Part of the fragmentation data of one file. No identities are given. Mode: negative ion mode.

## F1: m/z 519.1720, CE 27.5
BIG PEAKS (above 50% of base peak): m/z 155.107; 519.171
MID-SIZE PEAKS (15-50%): m/z 87.007; 115.003; 199.097; 361.150
SMALL PEAKS (below 15%): m/z 59.013; 71.012; 85.028; 113.023; 137.096; 139.003; 152.034; 156.110; 157.013; 175.024; 239.129; 241.108

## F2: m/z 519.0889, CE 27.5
BIG PEAKS (above 50% of base peak): m/z 343.046; 429.082
MID-SIZE PEAKS (15-50%): m/z 135.983; 297.040; 299.056; 325.035; 327.051
SMALL PEAKS (below 15%): m/z 59.013; 61.987; 63.961; 71.013; 133.028; 161.023; 163.003; 285.040; 298.046; 344.049; 430.086

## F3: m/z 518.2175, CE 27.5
BIG PEAKS (above 50% of base peak): m/z 143.045; 306.076
MID-SIZE PEAKS (15-50%): m/z 128.034; 160.006; 272.089
SMALL PEAKS (below 15%): m/z 58.028; 59.012; 61.987; 74.023; 86.024; 99.055; 135.055; 177.033; 179.045; 210.088; 254.078; 288.066; 307.079

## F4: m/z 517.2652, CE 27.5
BIG PEAKS (above 50% of base peak): m/z 59.012
SMALL PEAKS (below 15%): m/z 71.013; 101.023

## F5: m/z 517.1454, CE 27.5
BIG PEAKS (above 50% of base peak): m/z 206.082; 222.077
MID-SIZE PEAKS (15-50%): m/z 58.028; 147.044; 164.070; 180.065
SMALL PEAKS (below 15%): m/z 107.049; 118.065; 119.049; 148.096; 163.039; 178.087; 188.233; 222.098; 223.079; 364.914; 407.146; 428.018

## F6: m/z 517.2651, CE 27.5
BIG PEAKS (above 50% of base peak): m/z 59.012
SMALL PEAKS (below 15%): m/z 71.013; 89.023; 101.023; 113.023; 355.249

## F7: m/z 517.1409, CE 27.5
BIG PEAKS (above 50% of base peak): m/z 85.028; 175.024
MID-SIZE PEAKS (15-50%): m/z 59.012; 71.013; 87.008; 115.003; 191.019
SMALL PEAKS (below 15%): m/z 57.033; 75.007; 83.013; 88.039; 96.959; 111.008; 129.018; 130.050; 147.029; 165.041; 215.035

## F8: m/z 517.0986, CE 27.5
BIG PEAKS (above 50% of base peak): m/z 59.012; 293.046
MID-SIZE PEAKS (15-50%): m/z 71.013; 85.028; 89.023; 101.023; 128.034; 311.055; 413.087
SMALL PEAKS (below 15%): m/z 102.055; 103.002; 113.023; 119.034; 146.045; 175.003; 294.048; 431.098; 443.096

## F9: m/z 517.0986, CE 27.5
BIG PEAKS (above 50% of base peak): m/z 59.012; 293.046
MID-SIZE PEAKS (15-50%): m/z 71.013; 85.028; 89.023; 101.023; 128.034; 311.055; 413.087
SMALL PEAKS (below 15%): m/z 102.055; 103.002; 113.023; 119.034; 146.045; 175.003; 294.048; 431.098; 443.096

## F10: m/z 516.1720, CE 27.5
BIG PEAKS (above 50% of base peak): m/z 75.007

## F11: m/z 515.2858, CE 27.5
BIG PEAKS (above 50% of base peak): m/z 293.212
MID-SIZE PEAKS (15-50%): m/z 59.012; 171.102; 275.201
SMALL PEAKS (below 15%): m/z 61.987; 71.012; 111.008; 121.101; 179.055; 185.118; 231.211; 276.204; 294.216

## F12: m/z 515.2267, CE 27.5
BIG PEAKS (above 50% of base peak): m/z 59.013
MID-SIZE PEAKS (15-50%): m/z 61.987; 71.013; 89.023; 101.023; 113.024; 335.056
SMALL PEAKS (below 15%): m/z 57.033; 73.028; 85.028; 119.034; 175.025; 279.068; 279.161; 353.028; 353.233; 365.067; 395.076

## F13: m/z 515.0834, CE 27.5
BIG PEAKS (above 50% of base peak): m/z 515.083
MID-SIZE PEAKS (15-50%): m/z 367.046; 487.088
SMALL PEAKS (below 15%): m/z 59.013; 109.028; 133.029; 175.039; 177.019; 293.045; 311.055; 323.055; 338.043; 339.051; 351.050; 353.068; 379.046; 397.057; 488.093

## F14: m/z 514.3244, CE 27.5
BIG PEAKS (above 50% of base peak): m/z 61.987

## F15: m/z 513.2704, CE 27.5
BIG PEAKS (above 50% of base peak): m/z 291.196
MID-SIZE PEAKS (15-50%): m/z 59.012
SMALL PEAKS (below 15%): m/z 71.012; 165.128; 171.101; 174.016; 175.022; 211.133; 247.206; 273.186; 292.199; 513.268

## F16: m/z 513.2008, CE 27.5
BIG PEAKS (above 50% of base peak): m/z 80.964; 513.201
SMALL PEAKS (below 15%): m/z 59.012; 71.013; 78.985; 79.956; 85.028; 87.007; 94.980; 101.023; 106.980; 122.975; 134.975; 148.990; 152.985; 164.985; 225.007; 263.075

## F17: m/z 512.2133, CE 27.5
BIG PEAKS (above 50% of base peak): m/z 61.987
SMALL PEAKS (below 15%): m/z 345.207; 371.187; 389.198; 401.198; 413.198; 431.207

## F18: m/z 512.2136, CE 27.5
BIG PEAKS (above 50% of base peak): m/z 61.987

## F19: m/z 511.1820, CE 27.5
BIG PEAKS (above 50% of base peak): m/z 59.013; 289.108
MID-SIZE PEAKS (15-50%): m/z 139.039; 149.060
SMALL PEAKS (below 15%): m/z 57.033; 61.987; 71.013; 81.033; 85.028; 101.023; 124.016; 125.024; 150.031; 161.045; 165.055; 271.098; 290.111; 451.256

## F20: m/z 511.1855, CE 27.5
BIG PEAKS (above 50% of base peak): m/z 80.964; 511.186
SMALL PEAKS (below 15%): m/z 59.013; 71.013; 78.985; 79.956; 85.028; 87.008; 94.980; 96.959; 101.023; 106.980; 134.975; 148.990; 152.985; 164.985; 211.134; 225.007

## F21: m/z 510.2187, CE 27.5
BIG PEAKS (above 50% of base peak): m/z 61.987
MID-SIZE PEAKS (15-50%): m/z 434.172; 478.162
SMALL PEAKS (below 15%): m/z 59.013; 283.109; 311.104; 342.122; 405.133; 419.148; 435.175; 460.155; 479.164

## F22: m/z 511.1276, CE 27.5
BIG PEAKS (above 50% of base peak): m/z 217.069
MID-SIZE PEAKS (15-50%): m/z 59.012; 187.058; 199.058; 448.096; 451.328
SMALL PEAKS (below 15%): m/z 61.987; 71.013; 87.008; 147.026; 159.026; 161.042; 172.035; 218.072; 249.061; 285.038; 286.044; 467.137

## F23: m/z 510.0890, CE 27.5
BIG PEAKS (above 50% of base peak): m/z 343.045
MID-SIZE PEAKS (15-50%): m/z 61.987; 133.028; 285.040; 297.040; 299.056; 301.035; 325.035; 327.051; 411.072; 429.082
SMALL PEAKS (below 15%): m/z 59.012; 73.028; 257.045; 298.046; 344.049; 430.084; 447.093

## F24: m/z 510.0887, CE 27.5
BIG PEAKS (above 50% of base peak): m/z 343.046
MID-SIZE PEAKS (15-50%): m/z 297.040; 299.056; 325.035; 327.051; 429.082
SMALL PEAKS (below 15%): m/z 59.013; 61.987; 133.028; 161.024; 163.003; 284.033; 285.040; 298.046; 313.036; 328.053; 344.049; 430.086

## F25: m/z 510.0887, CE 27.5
BIG PEAKS (above 50% of base peak): m/z 285.040; 447.093
MID-SIZE PEAKS (15-50%): m/z 284.032
SMALL PEAKS (below 15%): m/z 59.012; 61.987; 71.012; 85.028; 87.007; 151.003; 187.058; 199.058; 217.068; 286.044; 327.050; 357.062; 431.097; 448.096; 467.136

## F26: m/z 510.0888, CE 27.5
BIG PEAKS (above 50% of base peak): m/z 285.040; 297.040; 311.056; 411.072; 429.082
MID-SIZE PEAKS (15-50%): m/z 59.013; 61.987; 71.013; 80.964; 133.028; 163.039; 225.007; 337.034; 385.053
SMALL PEAKS (below 15%): m/z 94.980; 163.003; 430.085; 434.172

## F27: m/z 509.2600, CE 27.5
BIG PEAKS (above 50% of base peak): m/z 213.149
MID-SIZE PEAKS (15-50%): m/z 59.012; 71.012; 253.092; 478.160
SMALL PEAKS (below 15%): m/z 61.987; 73.028; 85.028; 89.023; 101.023; 113.023; 161.045; 183.138; 195.138; 214.152; 283.109; 287.165; 434.172

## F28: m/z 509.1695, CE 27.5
BIG PEAKS (above 50% of base peak): m/z 80.964; 509.170
MID-SIZE PEAKS (15-50%): m/z 225.007
SMALL PEAKS (below 15%): m/z 59.013; 61.987; 71.012; 78.985; 79.956; 94.980; 101.023; 122.975; 125.024; 134.975; 148.990; 152.985; 164.985; 209.117; 213.149

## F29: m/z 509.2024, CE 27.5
BIG PEAKS (above 50% of base peak): m/z 509.202
MID-SIZE PEAKS (15-50%): m/z 59.012; 71.012; 101.023; 223.149; 241.159; 329.139
SMALL PEAKS (below 15%): m/z 73.028; 85.028; 89.023; 113.023; 119.034; 161.045; 211.112; 237.128; 255.102; 267.139; 465.213

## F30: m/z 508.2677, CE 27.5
BIG PEAKS (above 50% of base peak): m/z 78.958; 508.268
MID-SIZE PEAKS (15-50%): m/z 152.995; 171.006
SMALL PEAKS (below 15%): m/z 96.968

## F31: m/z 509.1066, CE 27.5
BIG PEAKS (above 50% of base peak): m/z 92.927; 135.044; 189.055; 207.066; 413.109
MID-SIZE PEAKS (15-50%): m/z 109.028; 149.060; 161.023; 161.059; 177.055; 473.130
SMALL PEAKS (below 15%): m/z 166.860; 221.045; 231.066; 235.061; 311.080; 369.119; 443.119

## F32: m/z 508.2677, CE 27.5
BIG PEAKS (above 50% of base peak): m/z 78.958; 508.267
MID-SIZE PEAKS (15-50%): m/z 152.995; 171.006
SMALL PEAKS (below 15%): m/z 96.968

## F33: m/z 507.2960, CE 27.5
BIG PEAKS (above 50% of base peak): m/z 145.028; 507.296
MID-SIZE PEAKS (15-50%): m/z 117.033; 119.049; 163.039; 433.259
SMALL PEAKS (below 15%): m/z 121.028; 146.032; 287.223; 415.249; 416.253; 434.262

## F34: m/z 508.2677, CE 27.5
BIG PEAKS (above 50% of base peak): m/z 78.958; 508.268
MID-SIZE PEAKS (15-50%): m/z 152.995; 171.005
SMALL PEAKS (below 15%): m/z 96.968

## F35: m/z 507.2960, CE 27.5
BIG PEAKS (above 50% of base peak): m/z 145.029; 507.296
MID-SIZE PEAKS (15-50%): m/z 117.033; 119.049; 163.039; 415.249; 433.259
SMALL PEAKS (below 15%): m/z 121.028; 146.032; 269.212; 287.223; 416.251; 434.262

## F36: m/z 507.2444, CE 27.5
BIG PEAKS (above 50% of base peak): m/z 211.133
SMALL PEAKS (below 15%): m/z 59.012; 71.013; 89.023; 101.023; 183.138; 212.137; 253.093; 447.221

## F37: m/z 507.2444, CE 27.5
BIG PEAKS (above 50% of base peak): m/z 211.133
MID-SIZE PEAKS (15-50%): m/z 59.012
SMALL PEAKS (below 15%): m/z 71.013; 89.023; 101.023; 183.138; 212.137; 253.093; 345.228; 447.222

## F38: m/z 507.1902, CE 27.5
BIG PEAKS (above 50% of base peak): m/z 283.049
MID-SIZE PEAKS (15-50%): m/z 102.985
SMALL PEAKS (below 15%): m/z 58.995; 59.012; 71.013; 72.992; 85.028; 87.007; 89.023; 101.023; 113.023; 161.045; 221.097; 249.061; 257.122; 284.052; 327.087; 345.098

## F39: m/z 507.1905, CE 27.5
BIG PEAKS (above 50% of base peak): m/z 120.995
SMALL PEAKS (below 15%): m/z 59.012; 72.992; 138.019; 221.098; 327.088; 345.098

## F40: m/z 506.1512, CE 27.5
BIG PEAKS (above 50% of base peak): m/z 138.019
SMALL PEAKS (below 15%): m/z 59.012; 71.012; 108.020; 139.022

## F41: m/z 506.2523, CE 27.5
BIG PEAKS (above 50% of base peak): m/z 78.958; 506.252
MID-SIZE PEAKS (15-50%): m/z 152.995; 171.006
SMALL PEAKS (below 15%): m/z 59.013; 96.968

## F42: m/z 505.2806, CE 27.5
BIG PEAKS (above 50% of base peak): m/z 145.028; 505.280
MID-SIZE PEAKS (15-50%): m/z 117.033; 119.049; 163.039; 413.233; 431.243
SMALL PEAKS (below 15%): m/z 121.028; 146.032; 285.207; 414.236; 432.246

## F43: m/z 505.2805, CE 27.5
BIG PEAKS (above 50% of base peak): m/z 145.028; 505.280
MID-SIZE PEAKS (15-50%): m/z 117.033; 119.049; 163.039; 431.243
SMALL PEAKS (below 15%): m/z 121.028; 146.032; 285.207; 413.233; 414.236; 432.250

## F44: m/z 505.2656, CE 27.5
BIG PEAKS (above 50% of base peak): m/z 505.266
MID-SIZE PEAKS (15-50%): m/z 59.013; 463.255
SMALL PEAKS (below 15%): m/z 71.013; 73.028; 83.013; 85.028; 87.007; 101.023; 113.023; 175.024; 193.014; 299.223; 301.036; 301.202; 343.212; 445.244; 464.258

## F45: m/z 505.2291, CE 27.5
BIG PEAKS (above 50% of base peak): m/z 209.118
MID-SIZE PEAKS (15-50%): m/z 59.013
SMALL PEAKS (below 15%): m/z 71.013; 78.958; 89.023; 101.023; 113.023; 210.121; 235.082; 253.092; 307.227; 325.238; 343.247; 475.232; 487.232

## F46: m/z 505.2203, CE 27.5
BIG PEAKS (above 50% of base peak): m/z 174.016
MID-SIZE PEAKS (15-50%): m/z 142.997; 173.008; 351.217; 409.223; 469.245
SMALL PEAKS (below 15%): m/z 59.012; 61.987; 112.987; 121.028; 135.029; 156.005; 175.024; 295.227; 333.207; 347.222; 433.222; 451.233

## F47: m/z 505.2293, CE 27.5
BIG PEAKS (above 50% of base peak): m/z 209.118
MID-SIZE PEAKS (15-50%): m/z 59.013
SMALL PEAKS (below 15%): m/z 71.012; 73.028; 78.958; 85.028; 89.023; 101.023; 210.121; 235.082; 253.093

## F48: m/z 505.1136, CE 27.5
BIG PEAKS (above 50% of base peak): m/z 121.028
SMALL PEAKS (below 15%): m/z 122.032; 181.065; 197.060; 313.072; 417.098; 505.114

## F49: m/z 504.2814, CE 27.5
BIG PEAKS (above 50% of base peak): m/z 61.987
MID-SIZE PEAKS (15-50%): m/z 255.233
SMALL PEAKS (below 15%): m/z 59.013; 71.013; 75.007; 85.028; 87.008; 99.008; 113.023; 249.062

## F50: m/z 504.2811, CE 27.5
BIG PEAKS (above 50% of base peak): m/z 61.987
SMALL PEAKS (below 15%): m/z 110.024; 112.987

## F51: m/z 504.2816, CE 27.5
BIG PEAKS (above 50% of base peak): m/z 61.987
SMALL PEAKS (below 15%): m/z 255.232

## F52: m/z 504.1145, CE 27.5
BIG PEAKS (above 50% of base peak): m/z 206.045; 326.085; 384.073; 504.110
MID-SIZE PEAKS (15-50%): m/z 133.029; 137.024; 151.039; 163.025; 176.034; 179.035; 236.056; 298.048; 299.056; 327.047; 366.062; 396.071; 414.084; 486.104

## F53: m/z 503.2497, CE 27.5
BIG PEAKS (above 50% of base peak): m/z 111.008
SMALL PEAKS (below 15%): m/z 59.012; 61.987; 87.008; 112.011; 173.008; 503.250

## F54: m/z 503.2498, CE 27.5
BIG PEAKS (above 50% of base peak): m/z 59.013
MID-SIZE PEAKS (15-50%): m/z 71.012; 113.024
SMALL PEAKS (below 15%): m/z 70.993; 73.028; 75.008; 78.958; 85.028; 87.007; 89.023; 101.023; 119.034; 143.045; 177.033; 274.999; 374.290; 385.207; 413.087

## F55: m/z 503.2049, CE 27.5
BIG PEAKS (above 50% of base peak): m/z 174.016
MID-SIZE PEAKS (15-50%): m/z 142.998; 173.008; 293.212
SMALL PEAKS (below 15%): m/z 59.013; 61.987; 71.013; 72.992; 99.007; 112.987; 135.029; 156.005; 175.024; 305.212; 349.202; 407.207; 449.219; 467.229

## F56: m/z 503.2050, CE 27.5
BIG PEAKS (above 50% of base peak): m/z 59.012; 135.029; 371.185; 431.207
MID-SIZE PEAKS (15-50%): m/z 61.987; 72.892; 72.992; 75.008; 75.023; 85.028; 174.016; 191.018; 331.192; 345.207; 362.721; 413.201

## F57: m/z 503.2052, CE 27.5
BIG PEAKS (above 50% of base peak): m/z 174.016
MID-SIZE PEAKS (15-50%): m/z 142.998; 173.008; 293.213
SMALL PEAKS (below 15%): m/z 59.012; 72.992; 75.007; 99.007; 112.987; 135.029; 156.006; 175.024; 305.213; 345.207; 349.202; 407.207; 449.217; 467.228

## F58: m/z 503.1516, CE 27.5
BIG PEAKS (above 50% of base peak): m/z 61.987

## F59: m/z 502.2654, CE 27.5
BIG PEAKS (above 50% of base peak): m/z 61.987

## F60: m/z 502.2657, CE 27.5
BIG PEAKS (above 50% of base peak): m/z 61.987
SMALL PEAKS (below 15%): m/z 459.310; 485.327

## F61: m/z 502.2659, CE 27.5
BIG PEAKS (above 50% of base peak): m/z 61.987

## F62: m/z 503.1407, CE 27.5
BIG PEAKS (above 50% of base peak): m/z 135.044; 179.034
MID-SIZE PEAKS (15-50%): m/z 341.088
SMALL PEAKS (below 15%): m/z 136.048; 180.037; 342.091; 503.141

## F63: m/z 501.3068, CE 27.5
BIG PEAKS (above 50% of base peak): m/z 279.233; 293.247
MID-SIZE PEAKS (15-50%): m/z 59.013; 70.031; 71.013; 78.958
SMALL PEAKS (below 15%): m/z 73.028; 152.995; 321.242; 389.818; 463.131

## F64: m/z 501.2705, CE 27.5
BIG PEAKS (above 50% of base peak): m/z 59.013
SMALL PEAKS (below 15%): m/z 61.987; 71.012; 101.023; 161.045; 399.239

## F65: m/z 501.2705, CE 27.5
BIG PEAKS (above 50% of base peak): m/z 59.012
MID-SIZE PEAKS (15-50%): m/z 111.008
SMALL PEAKS (below 15%): m/z 87.007; 173.008

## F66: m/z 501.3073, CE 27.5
BIG PEAKS (above 50% of base peak): m/z 59.013; 71.013; 89.023
MID-SIZE PEAKS (15-50%): m/z 101.023; 113.023; 119.034; 179.055
SMALL PEAKS (below 15%): m/z 58.005; 72.992; 83.012; 85.028; 87.008; 95.013; 131.034; 143.034; 149.045; 161.045; 501.310

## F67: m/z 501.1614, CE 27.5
BIG PEAKS (above 50% of base peak): m/z 59.013
MID-SIZE PEAKS (15-50%): m/z 71.012
SMALL PEAKS (below 15%): m/z 64.915; 68.951; 73.028; 78.958; 85.028; 96.959; 101.023; 113.024; 116.927; 123.044; 161.044; 271.739; 301.761; 365.719

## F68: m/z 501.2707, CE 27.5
BIG PEAKS (above 50% of base peak): m/z 59.013
SMALL PEAKS (below 15%): m/z 71.013; 73.028; 101.023; 113.023; 161.044; 399.239; 441.249

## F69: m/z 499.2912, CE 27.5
BIG PEAKS (above 50% of base peak): m/z 59.012; 277.217
MID-SIZE PEAKS (15-50%): m/z 291.232
SMALL PEAKS (below 15%): m/z 61.987; 71.012; 73.028; 85.028; 89.023; 99.958; 101.023; 113.023; 270.276; 273.223; 278.221; 292.236; 301.219; 319.227; 481.301

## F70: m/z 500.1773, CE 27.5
BIG PEAKS (above 50% of base peak): m/z 59.013; 71.013; 307.104
MID-SIZE PEAKS (15-50%): m/z 73.028; 85.028; 89.023; 101.023; 103.039; 119.034; 125.023; 163.060
SMALL PEAKS (below 15%): m/z 69.033; 83.013; 97.028; 113.023; 247.083; 308.107; 440.156

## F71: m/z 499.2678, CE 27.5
BIG PEAKS (above 50% of base peak): m/z 59.012; 271.228
MID-SIZE PEAKS (15-50%): m/z 499.268
SMALL PEAKS (below 15%): m/z 78.958; 152.995; 171.006; 245.043; 272.231

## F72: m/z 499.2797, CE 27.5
BIG PEAKS (above 50% of base peak): m/z 233.116
MID-SIZE PEAKS (15-50%): m/z 59.013
SMALL PEAKS (below 15%): m/z 165.128; 211.134; 234.119

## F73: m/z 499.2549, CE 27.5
BIG PEAKS (above 50% of base peak): m/z 174.016; 293.212
MID-SIZE PEAKS (15-50%): m/z 112.987; 142.997; 173.008
SMALL PEAKS (below 15%): m/z 59.012; 61.987; 71.013; 72.992; 75.007; 87.008; 99.008; 111.007; 115.003; 135.029; 156.005; 175.023; 349.201

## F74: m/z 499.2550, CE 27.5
BIG PEAKS (above 50% of base peak): m/z 59.013
SMALL PEAKS (below 15%): m/z 71.013; 89.023; 101.023; 113.023; 325.035; 337.035; 353.030

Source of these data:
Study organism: Passiflora edulis
Instrument: Q Exactive
Project: Reference metabolome of Passiflora edulis, several tissues, redundant spectra removed
